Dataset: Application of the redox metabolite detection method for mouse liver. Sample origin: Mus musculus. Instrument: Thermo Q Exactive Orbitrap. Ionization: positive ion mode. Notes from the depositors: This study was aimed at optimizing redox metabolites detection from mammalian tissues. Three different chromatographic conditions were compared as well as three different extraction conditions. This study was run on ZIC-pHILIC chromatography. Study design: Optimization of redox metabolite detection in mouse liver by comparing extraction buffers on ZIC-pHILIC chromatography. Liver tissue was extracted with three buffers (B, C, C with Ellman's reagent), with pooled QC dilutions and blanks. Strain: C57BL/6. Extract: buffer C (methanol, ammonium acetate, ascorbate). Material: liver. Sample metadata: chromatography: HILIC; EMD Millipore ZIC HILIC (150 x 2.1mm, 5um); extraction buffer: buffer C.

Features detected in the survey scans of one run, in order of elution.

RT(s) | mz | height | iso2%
558 | 371.315 | 6.9e4 | -
558 | 301.114 | 5.7e4 | -
558 | 225.054 | 5.0e4 | -
558 | 463.147 | 4.6e4 | -
558 | 327.253 | 4.4e4 | -
559 | 210.089 | 2.7e5 | -
559 | 190.119 | 2.5e5 | -
559 | 428.036 | 1.5e5 | -
559 | 128.082 | 1.1e5 | -
559 | 524.056 | 1.0e5 | -
559 | 420.015 | 9.6e4 | -
559 | 888.813 | 9.3e4 | -
559 | 417.040 | 8.2e4 | -
559 | 239.149 | 7.0e4 | -
559 | 116.034 | 6.4e4 | -
559 | 286.113 | 5.8e4 | -
559 | 155.107 | 5.4e4 | -
559 | 160.108 | 4.2e4 | -
561 | 169.986 | 1.9e5 | -
561 | 177.123 | 1.6e5 | -
561 | 151.048 | 1.5e5 | -
561 | 147.089 | 1.3e5 | -
561 | 683.133 | 1.0e5 | -
561 | 239.102 | 4.1e4 | -
561 | 157.074 | 4.1e4 | -
561 | 80.049 | 3.9e4 | -
562 | 235.129 | 2.9e5 | -
562 | 420.107 | 1.6e5 | -
562 | 811.110 | 1.1e5 | -
562 | 173.092 | 1.1e5 | -
562 | 267.097 | 9.0e4 | -
562 | 460.194 | 8.6e4 | -
562 | 262.092 | 8.5e4 | -
562 | 369.428 | 7.4e4 | -
562 | 130.086 | 7.2e4 | -
562 | 75.093 | 6.7e4 | -
562 | 327.077 | 5.4e4 | -
562 | 121.040 | 4.7e4 | -
562 | 178.036 | 3.7e4 | -
564 | 686.098 | 2.0e5 | -
564 | 272.171 | 1.4e5 | -
564 | 155.043 | 9.8e4 | -
564 | 471.052 | 9.5e4 | -
564 | 580.101 | 8.0e4 | -
564 | 262.141 | 7.5e4 | -
564 | 120.044 | 7.3e4 | -
564 | 888.648 | 6.8e4 | -
564 | 221.003 | 5.5e4 | -
564 | 102.091 | 5.0e4 | -
564 | 273.051 | 4.3e4 | -
564 | 358.980 | 4.0e4 | -
565 | 477.069 | 1.6e5 | -
565 | 146.980 | 1.5e5 | -
565 | 784.151 | 8.1e4 | -
565 | 244.165 | 7.3e4 | -
565 | 433.105 | 6.9e4 | -
565 | 472.339 | 6.9e4 | -
565 | 182.190 | 6.6e4 | -
565 | 468.389 | 6.0e4 | -
565 | 129.139 | 5.6e4 | -
565 | 156.138 | 5.1e4 | -
565 | 150.027 | 4.5e4 | -
565 | 150.112 | 4.4e4 | -
565 | 166.098 | 3.5e4 | -
567 | 358.106 | 9.7e4 | -
567 | 677.134 | 6.1e4 | -
567 | 128.071 | 5.6e4 | -
567 | 184.181 | 4.9e4 | -
567 | 196.073 | 4.3e4 | -
567 | 154.086 | 3.9e4 | -
567 | 117.066 | 3.9e4 | -
568 | 326.108 | 2.8e5 | -
568 | 246.181 | 1.7e5 | -
568 | 175.108 | 1.2e5 | -
568 | 323.145 | 1.2e5 | -
568 | 131.162 | 1.1e5 | -
568 | 492.404 | 8.7e4 | -
568 | 465.376 | 7.9e4 | -
568 | 114.066 | 7.8e4 | -
568 | 588.446 | 6.6e4 | -
568 | 488.300 | 5.6e4 | -
568 | 380.241 | 5.5e4 | -
568 | 201.087 | 4.5e4 | -
568 | 280.104 | 4.0e4 | -
568 | 252.123 | 3.5e4 | -
570 | 308.239 | 1.6e5 | -
570 | 76.020 | 1.5e5 | -
570 | 407.269 | 1.4e5 | -
570 | 290.087 | 1.4e5 | -
570 | 386.068 | 1.4e5 | -
570 | 312.091 | 9.7e4 | -
570 | 134.081 | 8.4e4 | -
570 | 139.018 | 8.0e4 | -
570 | 570.457 | 5.3e4 | -
570 | 655.153 | 5.2e4 | -
570 | 131.081 | 4.6e4 | -
570 | 336.311 | 4.3e4 | -
571 | 290.079 | 1.5e5 | -
571 | 333.072 | 7.6e4 | -
571 | 236.095 | 6.4e4 | -
571 | 322.294 | 6.3e4 | -
571 | 151.112 | 5.4e4 | -
571 | 226.159 | 5.4e4 | -
571 | 786.600 | 4.4e4 | -
571 | 157.133 | 4.2e4 | -
571 | 448.349 | 3.9e4 | -
573 | 288.119 | 2.8e5 | -
573 | 245.059 | 2.3e5 | -
573 | 346.037 | 1.7e5 | -
573 | 142.032 | 1.7e5 | -
573 | 77.022 | 1.6e5 | -
573 | 347.155 | 1.0e5 | -
573 | 204.134 | 9.1e4 | -
573 | 501.142 | 8.7e4 | -
573 | 489.398 | 8.7e4 | -
573 | 329.192 | 8.4e4 | -
573 | 276.119 | 7.0e4 | -
573 | 340.159 | 6.1e4 | -
573 | 195.102 | 5.8e4 | -
573 | 340.393 | 5.5e4 | -
573 | 215.048 | 5.3e4 | -
573 | 219.097 | 5.3e4 | -
573 | 178.123 | 4.5e4 | -
573 | 305.269 | 4.4e4 | -
573 | 155.118 | 4.3e4 | -
573 | 304.249 | 4.1e4 | -
573 | 374.063 | 3.6e4 | -
574 | 653.121 | 2.6e5 | -
574 | 291.064 | 2.1e5 | -
574 | 380.112 | 1.6e5 | -
574 | 475.127 | 1.1e5 | -
574 | 198.089 | 9.6e4 | -
574 | 272.035 | 8.8e4 | -
574 | 70.794 | 4.8e4 | -
574 | 144.011 | 4.6e4 | -
574 | 304.175 | 4.5e4 | -
574 | 408.272 | 3.8e4 | -
574 | 70.793 | 3.5e4 | -
574 | 431.384 | 3.4e4 | -
576 | 384.115 | 2.4e5 | -
576 | 308.120 | 2.0e5 | -
576 | 74.098 | 1.5e5 | -
576 | 366.144 | 1.1e5 | -
576 | 116.016 | 1.1e5 | -
576 | 476.394 | 1.1e5 | -
576 | 74.099 | 1.0e5 | -
576 | 889.146 | 1.0e5 | -
576 | 392.148 | 8.3e4 | -
576 | 183.149 | 5.4e4 | -
576 | 122.096 | 5.4e4 | -
576 | 131.118 | 4.8e4 | -
576 | 232.169 | 4.7e4 | -
576 | 117.139 | 4.7e4 | -
576 | 167.107 | 4.3e4 | -
576 | 600.518 | 4.1e4 | -
576 | 148.025 | 3.9e4 | -
576 | 186.185 | 3.3e4 | -
576 | 332.998 | 3.2e4 | -
577 | 87.044 | 2.0e5 | -
577 | 86.060 | 1.9e5 | -
577 | 519.179 | 1.9e5 | -
577 | 517.429 | 1.4e5 | -
577 | 175.071 | 1.2e5 | -
577 | 148.053 | 1.0e5 | -
577 | 681.120 | 9.7e4 | -
577 | 675.103 | 9.5e4 | -
577 | 448.290 | 7.2e4 | -
577 | 301.187 | 7.0e4 | -
577 | 338.181 | 6.4e4 | -
577 | 141.051 | 4.4e4 | -
577 | 174.992 | 4.4e4 | -
577 | 708.487 | 3.1e4 | -
579 | 332.145 | 1.4e5 | -
579 | 227.114 | 1.4e5 | -
579 | 252.107 | 1.1e5 | -
579 | 347.101 | 1.0e5 | -
579 | 471.104 | 8.4e4 | -
579 | 278.123 | 8.3e4 | -
579 | 204.042 | 6.0e4 | -
579 | 166.086 | 5.6e4 | -
579 | 822.559 | 5.5e4 | -
579 | 154.045 | 5.1e4 | -
579 | 546.150 | 4.9e4 | -
579 | 437.345 | 4.7e4 | -
579 | 173.165 | 4.2e4 | -
580 | 493.091 | 1.0e5 | -
580 | 523.146 | 9.0e4 | -
580 | 149.057 | 9.0e4 | -
580 | 464.047 | 8.3e4 | -
580 | 374.037 | 7.8e4 | -
580 | 458.030 | 7.3e4 | -
580 | 545.129 | 5.9e4 | -
580 | 471.147 | 5.2e4 | -
580 | 101.060 | 5.1e4 | -
580 | 142.123 | 4.4e4 | -
580 | 172.097 | 3.4e4 | -
582 | 234.077 | 8.9e4 | -
582 | 156.964 | 8.4e4 | -
582 | 266.123 | 7.1e4 | -
582 | 584.076 | 5.3e4 | -
